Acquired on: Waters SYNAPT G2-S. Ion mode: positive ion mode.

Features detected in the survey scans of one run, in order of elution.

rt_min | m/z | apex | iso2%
0.29 | 210.113 | 1.3e2 | -
0.56 | 171.149 | 1.4e3 | -
0.77 | 124.087 | 2.3e3 | -
0.77 | 219.047 | 2.2e3 | -
0.77 | 152.070 | 1.8e3 | -
0.77 | 158.093 | 1.5e3 | -
0.77 | 118.061 | 1.4e3 | -
0.77 | 237.035 | 1.3e3 | -
0.77 | 114.092 | 1.3e3 | -
0.77 | 274.954 | 7.7e2 | -
0.77 | 215.053 | 5.7e2 | -
0.85 | 248.112 | 2.4e3 | -
0.85 | 142.939 | 2.3e3 | -
0.85 | 204.086 | 2.3e3 | -
0.85 | 150.092 | 1.8e3 | -
0.85 | 186.021 | 1.6e3 | -
0.85 | 209.055 | 1.5e3 | -
0.85 | 128.071 | 1.4e3 | -
0.85 | 330.059 | 8.5e2 | -
0.85 | 228.085 | 7.4e2 | -
0.90 | 404.998 | 1.2e3 | -
0.90 | 189.039 | 1.2e3 | -
0.90 | 299.932 | 1.1e3 | -
0.90 | 261.988 | 1.1e3 | -
0.98 | 190.017 | 2.3e3 | -
0.98 | 353.085 | 2.0e3 | -
0.98 | 124.051 | 2.0e3 | -
0.98 | 384.187 | 1.6e3 | -
0.98 | 136.014 | 1.3e3 | -
0.98 | 341.027 | 1.3e3 | -
0.98 | 173.961 | 1.0e3 | -
0.98 | 308.086 | 8.2e2 | -
0.98 | 155.951 | 7.6e2 | -
0.98 | 145.966 | 7.5e2 | -
0.98 | 242.982 | 7.1e2 | -
0.98 | 232.986 | 6.2e2 | -
1.04 | 303.071 | 2.4e3 | -
1.04 | 212.053 | 2.0e3 | -
1.04 | 230.114 | 1.8e3 | -
1.04 | 124.991 | 1.8e3 | -
1.04 | 235.080 | 1.7e3 | -
1.04 | 169.060 | 1.6e3 | -
1.04 | 196.097 | 1.5e3 | -
1.04 | 229.032 | 1.4e3 | -
1.04 | 147.045 | 1.4e3 | -
1.04 | 227.139 | 1.3e3 | -
1.04 | 223.059 | 9.1e2 | -
1.04 | 248.960 | 4.8e2 | -
1.04 | 177.958 | 4.7e2 | -
1.10 | 230.103 | 2.4e3 | -
1.10 | 184.097 | 2.3e3 | -
1.10 | 300.107 | 2.1e3 | -
1.10 | 269.111 | 1.9e3 | -
1.10 | 224.067 | 1.3e3 | -
1.10 | 177.066 | 1.3e3 | -
1.10 | 218.988 | 1.1e3 | -
1.10 | 313.083 | 1.1e3 | -
1.10 | 197.006 | 1.0e3 | -
1.10 | 275.123 | 7.2e2 | -
1.10 | 200.128 | 6.9e2 | -
1.10 | 408.127 | 6.2e2 | -
1.10 | 406.096 | 5.5e2 | -
1.10 | 193.930 | 4.7e2 | -
1.18 | 182.045 | 1.7e3 | -
1.18 | 339.093 | 1.7e3 | -
1.18 | 288.121 | 1.5e3 | -
1.18 | 198.074 | 1.5e3 | -
1.18 | 163.087 | 1.3e3 | -
1.18 | 413.265 | 1.0e3 | -
1.18 | 401.067 | 8.3e2 | -
1.18 | 135.092 | 3.5e2 | -
1.24 | 222.037 | 2.4e3 | -
1.24 | 253.116 | 2.3e3 | -
1.24 | 143.034 | 2.2e3 | -
1.24 | 169.048 | 1.7e3 | -
1.24 | 142.123 | 1.7e3 | -
1.24 | 164.107 | 1.6e3 | -
1.24 | 267.077 | 1.4e3 | -
1.24 | 213.088 | 8.8e2 | -
1.24 | 272.110 | 8.0e2 | -
1.24 | 395.080 | 7.7e2 | -
1.24 | 149.071 | 5.4e2 | -
1.24 | 215.971 | 5.2e2 | -
1.32 | 180.981 | 2.1e3 | -
1.32 | 185.092 | 1.2e3 | -
1.32 | 281.073 | 1.1e3 | -
1.32 | 283.127 | 6.9e2 | -
1.32 | 164.930 | 5.7e2 | -
1.32 | 153.911 | 4.6e2 | -
1.32 | 317.085 | 3.2e2 | -
1.37 | 215.103 | 5.6e2 | -
1.45 | 145.050 | 2.0e3 | -
1.45 | 139.003 | 1.9e3 | -
1.45 | 189.043 | 1.8e3 | -
1.45 | 108.045 | 1.4e3 | -
1.45 | 167.032 | 1.2e3 | -
1.45 | 365.045 | 1.1e3 | -
1.45 | 259.075 | 8.0e2 | -
1.45 | 112.956 | 7.3e2 | -
1.45 | 159.957 | 6.9e2 | -
1.45 | 332.098 | 6.2e2 | -
1.45 | 117.935 | 5.5e2 | -
1.45 | 100.957 | 4.9e2 | -
1.45 | 264.933 | 4.1e2 | -
1.51 | 132.044 | 1.9e3 | -
1.51 | 195.912 | 1.8e3 | -
1.51 | 190.933 | 1.6e3 | -
1.51 | 268.910 | 1.5e3 | -
1.51 | 243.072 | 1.0e3 | -
1.51 | 126.971 | 7.8e2 | -
1.51 | 191.941 | 7.7e2 | -
1.51 | 139.988 | 7.1e2 | -
1.51 | 208.943 | 7.0e2 | -
1.51 | 130.967 | 6.9e2 | -
1.51 | 218.928 | 6.7e2 | -
1.51 | 115.966 | 6.6e2 | -
1.51 | 131.951 | 4.7e2 | -
1.51 | 245.894 | 4.6e2 | -
1.57 | 155.081 | 1.8e3 | -
1.57 | 151.922 | 7.4e2 | -
1.57 | 192.949 | 4.8e2 | -
1.71 | 185.043 | 1.5e3 | -
1.79 | 368.152 | 2.4e3 | -
1.79 | 132.066 | 2.1e3 | -
1.79 | 415.121 | 1.9e3 | -
1.79 | 314.086 | 1.6e3 | -
1.79 | 201.074 | 1.5e3 | -
1.84 | 241.118 | 2.2e3 | -
1.84 | 126.055 | 1.8e3 | -
1.84 | 210.076 | 1.8e3 | -
1.93 | 292.118 | 2.4e3 | -
1.93 | 206.117 | 2.2e3 | -
1.93 | 156.078 | 2.2e3 | -
1.93 | 230.081 | 2.0e3 | -
1.93 | 285.093 | 1.7e3 | -
1.93 | 282.134 | 1.4e3 | -
1.93 | 417.136 | 1.4e3 | -
1.99 | 227.089 | 2.3e3 | -
1.99 | 225.123 | 2.3e3 | -
1.99 | 250.070 | 2.3e3 | -
1.99 | 161.071 | 2.3e3 | -
1.99 | 297.092 | 2.2e3 | -
1.99 | 269.150 | 2.1e3 | -
1.99 | 234.113 | 2.0e3 | -
1.99 | 199.095 | 1.9e3 | -
1.99 | 265.068 | 1.8e3 | -
1.99 | 229.070 | 1.8e3 | -
1.99 | 268.117 | 1.8e3 | -
1.99 | 264.123 | 1.7e3 | -
1.99 | 369.116 | 1.7e3 | -
1.99 | 286.072 | 1.7e3 | -
1.99 | 280.117 | 1.7e3 | -
1.99 | 216.102 | 1.4e3 | -
1.99 | 412.122 | 1.2e3 | -
2.05 | 252.123 | 2.3e3 | -
2.05 | 437.104 | 2.3e3 | -
2.05 | 202.086 | 2.2e3 | -
2.05 | 246.075 | 2.0e3 | -
2.05 | 370.113 | 1.9e3 | -
2.05 | 469.203 | 1.9e3 | -
2.05 | 133.065 | 1.9e3 | -
2.05 | 239.139 | 1.9e3 | -
2.05 | 427.119 | 1.9e3 | -
2.05 | 394.111 | 1.8e3 | -
2.05 | 177.091 | 1.2e3 | -
2.13 | 206.081 | 2.3e3 | -
2.13 | 426.142 | 2.2e3 | -
2.13 | 274.108 | 2.2e3 | -
2.13 | 235.058 | 2.2e3 | -
2.13 | 181.086 | 2.0e3 | -
2.13 | 211.095 | 2.0e3 | -
2.13 | 306.135 | 1.8e3 | -
2.13 | 165.091 | 1.7e3 | -
2.13 | 269.100 | 1.7e3 | -
2.13 | 279.085 | 1.7e3 | -
2.13 | 261.074 | 1.5e3 | -
2.13 | 255.120 | 1.5e3 | -
2.13 | 313.161 | 1.3e3 | -
2.13 | 293.114 | 1.2e3 | -
2.19 | 271.097 | 2.1e3 | -
2.19 | 344.115 | 1.7e3 | -
2.19 | 357.117 | 1.7e3 | -
2.19 | 161.096 | 1.5e3 | -
2.19 | 293.100 | 1.4e3 | -
2.19 | 351.142 | 1.2e3 | -
2.27 | 313.125 | 2.1e3 | -
2.27 | 276.123 | 2.1e3 | -
2.27 | 415.157 | 1.9e3 | -
2.27 | 139.076 | 1.6e3 | -
2.41 | 322.130 | 2.3e3 | -
2.41 | 253.105 | 2.0e3 | -
2.41 | 203.070 | 1.8e3 | -
2.41 | 419.095 | 1.4e3 | -
2.41 | 353.157 | 1.2e3 | -
2.47 | 249.113 | 2.0e3 | -
2.47 | 449.105 | 1.5e3 | -
2.47 | 477.136 | 1.0e3 | -
2.53 | 318.227 | 1.8e3 | -
2.53 | 297.145 | 1.6e3 | -
2.53 | 157.052 | 1.6e3 | -
